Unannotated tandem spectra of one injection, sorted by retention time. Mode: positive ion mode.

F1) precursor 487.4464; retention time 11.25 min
107.053[82]
121.063[91]
162.997[79]
167.990[88]
175.026[81]
327.223[108]
353.186[94]
485.367[136]
485.434[128]
487.447[1000]

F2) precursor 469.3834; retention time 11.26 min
181.055[100]
185.012[106]
199.028[109]
200.031[96]
202.860[96]
223.118[105]
299.203[99]
327.215[99]
413.289[131]
469.385[1000]

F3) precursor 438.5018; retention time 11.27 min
128.979[87]
155.014[113]
186.905[116]
198.998[105]
242.281[138]
270.318[87]
272.332[97]
305.806[90]
327.226[91]
438.504[1000]

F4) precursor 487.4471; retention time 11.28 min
179.023[91]
184.975[108]
286.273[81]
295.193[83]
327.227[84]
341.293[87]
460.118[93]
485.346[92]
485.431[109]
487.449[1000]

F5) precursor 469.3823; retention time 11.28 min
80.950[161]
113.098[128]
130.160[144]
175.008[156]
203.011[132]
301.208[185]
333.912[161]
467.273[132]
467.542[244]
469.382[1000]

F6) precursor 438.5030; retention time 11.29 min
88.999[93]
136.128[115]
141.992[93]
160.995[83]
204.060[86]
214.253[83]
256.276[84]
379.239[88]
436.355[98]
438.503[1000]

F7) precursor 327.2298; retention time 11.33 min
115.965[280]
192.873[373]
215.892[352]
220.866[171]
230.880[188]
233.898[452]
245.870[167]
261.891[274]
325.214[181]
327.231[1000]

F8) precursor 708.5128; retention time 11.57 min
439.203[148]
495.263[746]
496.272[239]
551.328[1000]
552.330[399]
553.330[152]
607.391[931]
608.391[415]
663.455[683]
664.452[436]

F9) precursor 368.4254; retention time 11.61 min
115.965[123]
116.986[91]
195.063[96]
209.133[103]
232.108[100]
275.156[85]
301.165[87]
305.135[94]
327.228[224]
368.423[1000]

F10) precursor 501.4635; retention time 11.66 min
103.090[126]
147.017[94]
151.116[117]
169.074[107]
193.122[100]
327.235[109]
498.433[135]
499.361[170]
499.446[103]
501.464[1000]

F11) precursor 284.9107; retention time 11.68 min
115.965[412]
126.965[287]
192.875[467]
210.883[1000]
215.889[654]
217.882[426]
220.870[398]
228.896[305]
230.875[363]
233.901[365]

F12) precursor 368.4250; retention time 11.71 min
126.971[99]
126.991[95]
173.122[92]
184.886[153]
233.090[98]
267.193[100]
327.228[154]
328.232[116]
329.264[111]
368.422[1000]

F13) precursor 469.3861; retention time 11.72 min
151.038[118]
167.013[121]
171.120[116]
213.239[116]
391.935[125]
427.178[129]
429.210[114]
466.536[287]
467.530[245]
469.385[1000]

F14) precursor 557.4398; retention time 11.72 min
90.976[103]
132.988[118]
133.088[110]
255.230[95]
302.208[118]
479.414[95]
485.412[95]
554.423[109]
555.470[181]
557.440[1000]

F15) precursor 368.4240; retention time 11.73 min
66.951[67]
119.084[83]
152.991[74]
158.967[84]
184.128[91]
195.047[72]
284.297[78]
325.204[68]
327.227[77]
368.423[1000]

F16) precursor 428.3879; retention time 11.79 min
141.022[43]
179.031[32]
181.001[29]
187.117[30]
187.146[30]
193.014[35]
211.033[46]
343.224[50]
413.364[36]
428.388[1000]

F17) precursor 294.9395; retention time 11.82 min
77.041[223]
115.965[476]
116.972[177]
117.960[1000]
135.089[141]
158.963[143]
167.959[130]
213.944[133]
231.956[153]
252.127[143]

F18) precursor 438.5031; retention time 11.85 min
158.070[86]
200.996[75]
204.048[83]
214.254[102]
243.287[109]
253.107[75]
271.319[79]
327.227[175]
383.201[70]
438.501[1000]

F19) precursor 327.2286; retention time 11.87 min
115.966[244]
117.960[203]
192.873[322]
228.893[248]
230.872[216]
233.903[242]
238.881[224]
243.887[283]
325.214[255]
327.228[1000]

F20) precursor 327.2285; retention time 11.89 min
192.872[180]
210.887[177]
215.889[168]
220.869[180]
222.862[210]
233.900[360]
235.898[232]
240.886[153]
263.888[196]
327.229[1000]

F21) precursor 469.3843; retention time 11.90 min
107.970[147]
123.124[161]
189.009[147]
218.014[158]
287.185[154]
329.257[183]
367.311[158]
466.534[267]
467.532[215]
469.389[1000]

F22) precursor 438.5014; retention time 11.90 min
173.997[81]
193.048[74]
214.256[106]
223.115[76]
227.018[77]
242.278[142]
265.098[72]
327.223[178]
376.264[77]
438.500[1000]

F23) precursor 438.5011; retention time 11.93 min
156.018[97]
187.029[120]
214.257[165]
270.319[144]
271.321[113]
312.053[90]
325.199[95]
327.225[131]
436.389[93]
438.504[1000]

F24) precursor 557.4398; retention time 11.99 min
107.968[183]
213.186[174]
221.008[223]
276.038[153]
288.284[146]
299.196[162]
329.241[244]
510.422[146]
553.845[162]
557.439[1000]

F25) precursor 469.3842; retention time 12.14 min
157.013[164]
163.002[129]
212.243[109]
213.242[144]
215.107[108]
227.060[106]
287.168[113]
466.532[126]
467.539[195]
469.386[1000]

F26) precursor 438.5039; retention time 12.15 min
158.997[75]
175.016[89]
178.013[66]
203.026[76]
214.265[70]
225.050[75]
327.227[176]
329.242[120]
347.217[67]
438.501[1000]

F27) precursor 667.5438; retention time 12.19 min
158.970[73]
171.963[64]
315.186[64]
329.244[70]
472.432[63]
609.326[58]
610.533[64]
664.606[82]
665.522[103]
667.551[1000]

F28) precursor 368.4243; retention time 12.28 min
107.092[109]
157.983[104]
163.002[79]
184.176[84]
215.988[88]
255.054[88]
296.209[81]
327.235[242]
349.321[85]
368.422[1000]

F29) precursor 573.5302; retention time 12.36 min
174.023[101]
273.189[92]
301.060[95]
327.227[86]
328.226[114]
421.238[89]
490.955[82]
511.945[85]
571.505[196]
573.533[1000]

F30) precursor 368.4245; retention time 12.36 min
123.099[74]
133.102[79]
135.008[77]
174.987[73]
182.059[80]
199.026[102]
210.182[73]
301.217[79]
324.836[73]
368.426[1000]

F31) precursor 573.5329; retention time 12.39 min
90.976[107]
237.116[104]
315.178[97]
325.212[104]
327.223[96]
353.227[93]
373.230[169]
527.479[100]
571.443[94]
573.530[1000]

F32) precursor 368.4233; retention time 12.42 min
76.079[160]
158.969[119]
173.138[130]
182.991[143]
234.084[134]
278.119[132]
303.197[119]
327.228[252]
366.823[115]
368.422[1000]

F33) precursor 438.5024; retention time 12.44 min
86.098[109]
98.962[92]
125.063[89]
160.988[83]
176.991[90]
203.126[87]
242.286[205]
327.227[255]
342.244[85]
438.503[1000]

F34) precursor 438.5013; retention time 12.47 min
128.999[49]
146.981[53]
206.972[55]
239.068[65]
242.281[67]
270.300[49]
271.312[50]
301.210[57]
342.204[54]
438.502[1000]

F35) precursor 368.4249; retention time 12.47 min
148.986[87]
162.999[155]
165.018[83]
193.108[87]
255.046[91]
261.132[94]
322.166[84]
327.228[314]
328.878[90]
368.425[1000]

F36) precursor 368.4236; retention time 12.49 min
116.972[114]
129.067[92]
141.976[89]
158.961[141]
165.138[97]
184.004[88]
184.165[92]
289.954[95]
327.222[192]
368.423[1000]

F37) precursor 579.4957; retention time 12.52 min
90.977[62]
155.116[59]
184.889[50]
210.150[72]
301.200[59]
343.216[66]
366.173[53]
373.240[111]
577.393[108]
579.495[1000]

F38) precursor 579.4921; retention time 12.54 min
168.047[57]
168.117[47]
241.037[49]
272.040[50]
301.214[50]
315.140[49]
327.228[50]
417.335[48]
541.944[52]
579.495[1000]

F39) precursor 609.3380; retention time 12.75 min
90.976[139]
158.967[137]
167.996[139]
269.280[139]
326.295[152]
457.198[139]
607.334[174]
607.353[139]
607.491[185]
609.338[1000]

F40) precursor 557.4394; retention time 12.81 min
168.065[105]
215.030[110]
231.067[104]
255.062[145]
300.312[107]
304.996[107]
312.298[107]
361.233[112]
555.511[215]
557.438[1000]

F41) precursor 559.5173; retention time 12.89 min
143.979[43]
151.009[43]
156.985[43]
170.959[53]
255.068[55]
270.070[53]
289.034[53]
344.232[45]
557.437[321]
559.517[1000]

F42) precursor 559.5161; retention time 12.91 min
87.080[50]
207.997[45]
217.926[47]
256.260[41]
276.071[40]
354.117[45]
557.439[250]
557.492[60]
557.524[47]
559.517[1000]

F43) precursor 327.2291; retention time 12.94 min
133.974[177]
192.871[153]
215.891[182]
216.886[127]
220.874[221]
228.891[233]
233.899[235]
238.880[149]
243.878[177]
327.228[1000]

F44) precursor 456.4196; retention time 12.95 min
90.976[115]
107.086[86]
143.101[107]
162.996[81]
168.037[93]
323.208[86]
343.217[93]
344.219[82]
453.372[89]
456.421[1000]

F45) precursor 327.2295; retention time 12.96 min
115.964[199]
192.876[159]
210.880[151]
215.892[269]
220.866[226]
230.866[159]
233.903[237]
246.903[207]
256.889[170]
327.230[1000]

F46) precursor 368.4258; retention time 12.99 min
133.987[99]
185.893[105]
199.006[112]
231.092[109]
287.081[116]
324.109[117]
325.219[100]
325.880[117]
327.229[395]
368.426[1000]

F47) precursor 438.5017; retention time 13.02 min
90.976[56]
158.965[53]
201.023[58]
201.044[74]
243.293[60]
255.057[63]
327.225[95]
373.237[59]
436.316[54]
438.504[1000]

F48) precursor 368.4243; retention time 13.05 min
116.982[80]
141.023[105]
150.970[78]
158.964[128]
163.004[71]
190.030[86]
255.068[69]
327.231[147]
328.242[119]
368.424[1000]

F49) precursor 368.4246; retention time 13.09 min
116.969[93]
126.987[100]
130.996[100]
158.963[122]
162.099[90]
183.182[91]
195.895[118]
253.135[96]
327.226[210]
368.425[1000]

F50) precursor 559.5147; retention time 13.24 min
109.105[127]
223.997[81]
256.263[92]
259.084[138]
327.230[102]
394.229[88]
557.171[89]
557.441[775]
557.739[85]
559.517[1000]

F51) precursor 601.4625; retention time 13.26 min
103.968[95]
175.037[95]
184.892[138]
233.072[107]
301.144[146]
315.192[97]
453.292[100]
535.494[105]
599.540[333]
601.460[1000]

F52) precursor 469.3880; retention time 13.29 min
135.011[141]
169.037[134]
209.025[143]
214.244[132]
280.005[132]
310.720[134]
332.168[132]
466.534[623]
467.539[239]
469.388[1000]

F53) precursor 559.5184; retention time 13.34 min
90.980[257]
221.059[134]
256.124[127]
267.015[148]
327.226[136]
379.127[134]
517.426[127]
557.438[714]
557.526[148]
559.521[1000]

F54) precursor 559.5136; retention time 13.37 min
158.969[217]
315.200[108]
329.241[113]
343.226[120]
353.273[97]
534.387[109]
557.436[1000]
557.500[101]
557.539[166]
559.518[677]

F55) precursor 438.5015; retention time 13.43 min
107.966[97]
135.012[175]
163.983[85]
213.242[139]
214.250[137]
243.103[90]
325.090[90]
327.228[309]
407.188[85]
438.501[1000]

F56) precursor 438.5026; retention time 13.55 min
140.987[74]
156.976[116]
160.008[91]
214.252[118]
303.156[73]
327.228[146]
373.245[71]
391.200[75]
399.217[71]
438.502[1000]

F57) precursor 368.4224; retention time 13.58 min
74.021[105]
143.167[158]
153.018[103]
163.006[112]
166.030[144]
301.220[117]
324.324[169]
325.219[108]
327.228[172]
368.426[1000]

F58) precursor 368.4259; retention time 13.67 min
134.030[72]
225.127[72]
233.075[102]
233.109[90]
321.166[78]
323.019[73]
324.338[77]
327.230[194]
347.161[82]
368.426[1000]

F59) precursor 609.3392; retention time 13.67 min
90.979[109]
259.123[120]
260.988[104]
283.094[118]
283.271[135]
327.228[185]
407.148[111]
552.256[107]
607.518[222]
609.342[1000]

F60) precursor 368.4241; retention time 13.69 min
85.105[108]
123.082[82]
125.967[85]
142.118[85]
171.000[94]
200.109[85]
298.103[87]
325.206[139]
327.224[102]
368.424[1000]

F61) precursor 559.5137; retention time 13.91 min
180.870[137]
187.011[141]
233.082[144]
331.106[149]
331.218[139]
395.094[170]
421.242[127]
557.440[1000]
557.534[318]
559.513[958]

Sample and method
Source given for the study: environmental samples
Acquired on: maXis
Preparation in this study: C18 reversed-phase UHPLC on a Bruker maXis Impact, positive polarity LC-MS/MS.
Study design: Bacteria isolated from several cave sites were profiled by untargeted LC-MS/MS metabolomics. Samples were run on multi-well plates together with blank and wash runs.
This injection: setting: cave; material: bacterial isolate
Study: Cave Bacteria Metabolic Profiling
